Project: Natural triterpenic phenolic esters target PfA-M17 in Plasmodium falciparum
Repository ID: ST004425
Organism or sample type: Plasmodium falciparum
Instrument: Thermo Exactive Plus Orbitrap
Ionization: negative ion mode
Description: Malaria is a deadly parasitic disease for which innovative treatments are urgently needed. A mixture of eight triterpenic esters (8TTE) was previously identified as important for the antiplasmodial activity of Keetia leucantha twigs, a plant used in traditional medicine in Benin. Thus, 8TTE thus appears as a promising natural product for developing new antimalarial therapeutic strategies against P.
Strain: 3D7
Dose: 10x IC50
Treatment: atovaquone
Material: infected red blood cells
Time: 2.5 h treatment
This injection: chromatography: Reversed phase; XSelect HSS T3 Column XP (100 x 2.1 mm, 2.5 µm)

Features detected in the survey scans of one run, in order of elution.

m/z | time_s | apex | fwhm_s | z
96.969 | 6 | 5.8e5 | 7 | -
96.969 | 11 | 5.2e5 | 3 | -
116.928 | 12 | 7.6e5 | 4 | -
217.002 | 14 | 2.9e6 | 8 | -
155.001 | 15 | 7.5e5 | 3 | -
116.928 | 22 | 8.6e5 | 3 | -
116.928 | 24 | 9.3e5 | 3 | -
217.002 | 25 | 2.8e6 | 11 | -
116.928 | 26 | 9.9e5 | 2 | -
155.001 | 26 | 8.4e5 | 16 | -
96.969 | 34 | 5.5e5 | 6 | -
217.002 | 34 | 2.9e6 | 20 | -
155.001 | 42 | 7.5e5 | 3 | -
116.928 | 43 | 1.1e6 | 4 | -
96.969 | 45 | 5.7e5 | 10 | -
96.969 | 46 | 5.1e5 | 3 | -
234.974 | 48 | 4.2e5 | 4 | -
116.928 | 49 | 1.2e6 | 13 | -
202.025 | 49 | 5.5e5 | 5 | 1
283.027 | 50 | 1.2e6 | 5 | 1
365.029 | 51 | 6.1e5 | 5 | 1
156.990 | 51 | 7.3e5 | 2 | -
447.032 | 51 | 5.7e5 | 5 | 1
238.993 | 52 | 6.2e5 | 2 | -
141.013 | 54 | 9.5e5 | 3 | -
223.023 | 54 | 5.1e5 | 5 | -
305.029 | 54 | 4.1e5 | 7 | -
141.013 | 55 | 1.7e6 | 10 | -
143.020 | 55 | 1.2e6 | 5 | -
116.928 | 58 | 6.0e5 | 6 | -
141.004 | 58 | 5.8e5 | 6 | -
143.020 | 59 | 1.7e6 | 3 | -
225.023 | 59 | 7.3e5 | 9 | -
223.024 | 59 | 5.7e5 | 7 | -
141.029 | 59 | 5.1e5 | 3 | -
141.004 | 59 | 5.4e5 | 3 | -
156.990 | 60 | 4.1e6 | 5 | -
116.928 | 62 | 5.7e5 | 2 | -
223.013 | 62 | 6.0e5 | 13 | -
143.020 | 63 | 2.5e6 | 3 | -
141.063 | 64 | 4.1e5 | 3 | -
387.010 | 66 | 3.7e5 | 13 | -
717.040 | 68 | 5.3e5 | 14 | -
756.035 | 69 | 1.1e6 | 15 | -
715.536 | 70 | 4.3e5 | 13 | -
756.537 | 71 | 6.2e5 | 10 | 1
227.100 | 71 | 4.4e5 | 10 | -
145.097 | 71 | 4.1e5 | 14 | -
797.037 | 72 | 3.7e6 | 19 | 1
723.021 | 72 | 9.2e5 | 9 | 2
797.539 | 72 | 5.5e5 | 15 | 2
169.047 | 72 | 1.5e6 | 16 | -
500.974 | 72 | 8.9e5 | 8 | 1
140.778 | 72 | 7.5e5 | 4 | -
746.982 | 72 | 7.1e5 | 10 | 1
674.033 | 72 | 6.8e5 | 13 | 2
682.020 | 72 | 5.4e5 | 7 | 2
127.001 | 72 | 5.2e5 | 5 | -
333.052 | 72 | 4.6e5 | 5 | -
764.022 | 73 | 1.1e6 | 11 | 2
582.977 | 73 | 1.0e6 | 9 | 1
418.972 | 73 | 9.1e5 | 7 | 1
336.969 | 73 | 7.3e5 | 7 | -
772.010 | 73 | 5.8e5 | 7 | -
251.050 | 73 | 4.5e5 | 15 | -
664.980 | 73 | 1.0e6 | 7 | 1
102.055 | 74 | 8.1e5 | 5 | -
184.058 | 75 | 1.6e6 | 5 | 1
348.063 | 75 | 5.1e5 | 4 | -
201.024 | 75 | 4.6e5 | 2 | 1
430.066 | 75 | 3.8e5 | 3 | -
154.061 | 75 | 2.8e6 | 4 | 1
236.064 | 75 | 1.7e6 | 5 | -
173.103 | 75 | 1.6e6 | 5 | 1
255.106 | 75 | 7.3e5 | 5 | -
266.061 | 75 | 7.0e5 | 3 | -
365.029 | 75 | 5.3e5 | 3 | -
318.066 | 75 | 4.8e5 | 4 | -
337.109 | 75 | 4.1e5 | 4 | -
131.045 | 76 | 2.4e6 | 2 | -
156.027 | 76 | 1.6e6 | 2 | 1
217.002 | 76 | 1.3e6 | 3 | 1
201.024 | 76 | 7.9e5 | 2 | 1
299.004 | 76 | 6.6e5 | 3 | 1
283.027 | 76 | 6.5e5 | 3 | 1
381.007 | 76 | 3.7e5 | 3 | -
156.990 | 76 | 2.8e6 | 4 | -
268.040 | 76 | 9.8e5 | 3 | -
295.051 | 76 | 8.4e5 | 3 | -
238.029 | 76 | 7.7e5 | 3 | -
320.032 | 76 | 6.7e5 | 2 | 1
350.043 | 76 | 5.3e5 | 3 | 1
377.053 | 76 | 4.9e5 | 3 | -
402.035 | 76 | 3.8e5 | 3 | -
186.037 | 77 | 4.0e6 | 3 | 1
213.048 | 77 | 2.9e6 | 3 | 1
88.040 | 77 | 1.4e6 | 2 | -
309.066 | 77 | 1.4e6 | 3 | 1
143.020 | 77 | 8.1e5 | 2 | -
391.069 | 77 | 6.4e5 | 3 | -
252.045 | 77 | 6.1e5 | 3 | -
214.047 | 77 | 4.4e5 | 2 | -
334.048 | 77 | 3.9e5 | 3 | -
130.050 | 78 | 2.3e6 | 5 | 1
170.042 | 78 | 2.3e6 | 3 | 1
118.050 | 78 | 1.8e6 | 2 | 1
200.053 | 78 | 1.2e6 | 3 | 1
113.035 | 78 | 1.0e6 | 4 | -
263.096 | 78 | 9.3e5 | 4 | 1
272.085 | 78 | 6.2e5 | 3 | -
299.096 | 78 | 4.6e5 | 3 | -
242.074 | 78 | 4.6e5 | 3 | -
483.098 | 78 | 4.6e5 | 3 | 1
181.071 | 78 | 4.2e5 | 2 | -
212.053 | 78 | 3.9e5 | 3 | -
155.001 | 78 | 3.2e6 | 5 | 1
104.035 | 78 | 3.2e6 | 4 | 1
88.040 | 78 | 1.9e6 | 5 | 1
321.078 | 78 | 1.6e6 | 3 | 1
401.095 | 78 | 1.5e6 | 3 | 1
119.034 | 78 | 1.5e6 | 2 | -
254.087 | 78 | 1.3e6 | 2 | 1
127.051 | 78 | 9.3e5 | 3 | 1
143.034 | 78 | 9.2e5 | 2 | -
113.024 | 78 | 8.6e5 | 2 | -
364.114 | 78 | 8.4e5 | 3 | 1
334.104 | 78 | 4.3e5 | 3 | -
284.097 | 79 | 3.9e6 | 3 | 1
268.102 | 79 | 2.4e6 | 2 | 1
405.140 | 79 | 1.8e6 | 3 | 1
89.024 | 79 | 1.8e6 | 3 | -
311.108 | 79 | 1.7e6 | 3 | 1
391.125 | 79 | 7.1e5 | 3 | 1
348.119 | 79 | 5.1e5 | 3 | -
310.113 | 79 | 5.0e5 | 4 | 1
378.130 | 79 | 4.6e5 | 4 | 1
128.035 | 79 | 4.0e5 | 5 | -
298.112 | 79 | 3.8e6 | 3 | 1
118.050 | 79 | 3.3e6 | 2 | 1
237.063 | 79 | 5.9e5 | 3 | -
579.172 | 79 | 4.0e5 | 9 | -
383.158 | 80 | 3.9e6 | 5 | 1
237.083 | 80 | 3.2e6 | 3 | -
333.077 | 80 | 2.0e6 | 6 | 1
369.143 | 80 | 1.1e6 | 5 | 1
180.058 | 80 | 1.0e6 | 3 | 1
118.050 | 80 | 2.3e6 | 5 | -
104.035 | 80 | 1.0e6 | 3 | -
88.040 | 80 | 9.6e5 | 3 | -
89.024 | 81 | 2.0e6 | 3 | 1
119.034 | 81 | 1.5e6 | 6 | 1
238.088 | 81 | 1.4e6 | 9 | -
143.034 | 81 | 1.1e6 | 3 | 1
131.034 | 81 | 4.9e5 | 7 | -
130.050 | 82 | 2.4e6 | 7 | -
161.045 | 82 | 1.8e6 | 9 | 1
113.024 | 82 | 1.1e6 | 7 | 1
359.118 | 82 | 5.0e5 | 8 | -
149.045 | 82 | 4.1e5 | 10 | -
89.024 | 82 | 2.0e6 | 4 | 1
735.267 | 82 | 1.0e6 | 7 | 1
713.285 | 82 | 8.7e5 | 6 | 1
146.064 | 82 | 8.4e5 | 3 | -
101.024 | 82 | 6.3e5 | 6 | 1
419.168 | 82 | 5.3e5 | 9 | -
477.173 | 83 | 4.0e5 | 6 | 1
104.035 | 83 | 4.9e5 | 6 | -
237.096 | 84 | 2.2e6 | 6 | 1
146.064 | 84 | 3.7e5 | 9 | -
89.024 | 84 | 1.5e6 | 3 | -
215.032 | 84 | 7.5e5 | 10 | 1
142.019 | 86 | 6.3e5 | 6 | -
114.055 | 86 | 2.2e6 | 3 | 1
658.253 | 86 | 6.0e5 | 5 | 1
294.118 | 87 | 9.0e5 | 5 | 1
422.141 | 88 | 7.1e5 | 7 | 1
502.158 | 88 | 4.8e5 | 10 | 1
297.120 | 88 | 4.0e5 | 6 | 1
603.220 | 88 | 5.5e5 | 6 | 1
400.090 | 88 | 4.6e5 | 12 | -
378.108 | 89 | 2.0e6 | 8 | 1
425.144 | 89 | 1.9e6 | 10 | 1
320.073 | 89 | 1.1e6 | 7 | -
561.173 | 89 | 4.9e5 | 6 | 1
323.076 | 91 | 3.4e6 | 10 | -
114.055 | 91 | 1.3e6 | 5 | -
272.089 | 91 | 6.1e5 | 11 | 1
242.084 | 91 | 4.9e5 | 6 | -
506.141 | 91 | 4.1e5 | 8 | -
281.029 | 91 | 1.2e6 | 9 | 1
156.990 | 91 | 6.6e5 | 5 | -
119.034 | 93 | 4.2e5 | 61 | -
405.079 | 94 | 5.9e5 | 11 | -
116.071 | 95 | 4.1e5 | 2 | -
242.072 | 95 | 4.0e5 | 9 | -
222.014 | 96 | 2.3e6 | 16 | -
324.081 | 96 | 1.9e6 | 17 | -
304.016 | 96 | 4.8e5 | 14 | -
406.084 | 96 | 3.7e5 | 16 | 1
156.990 | 97 | 9.9e5 | 10 | -
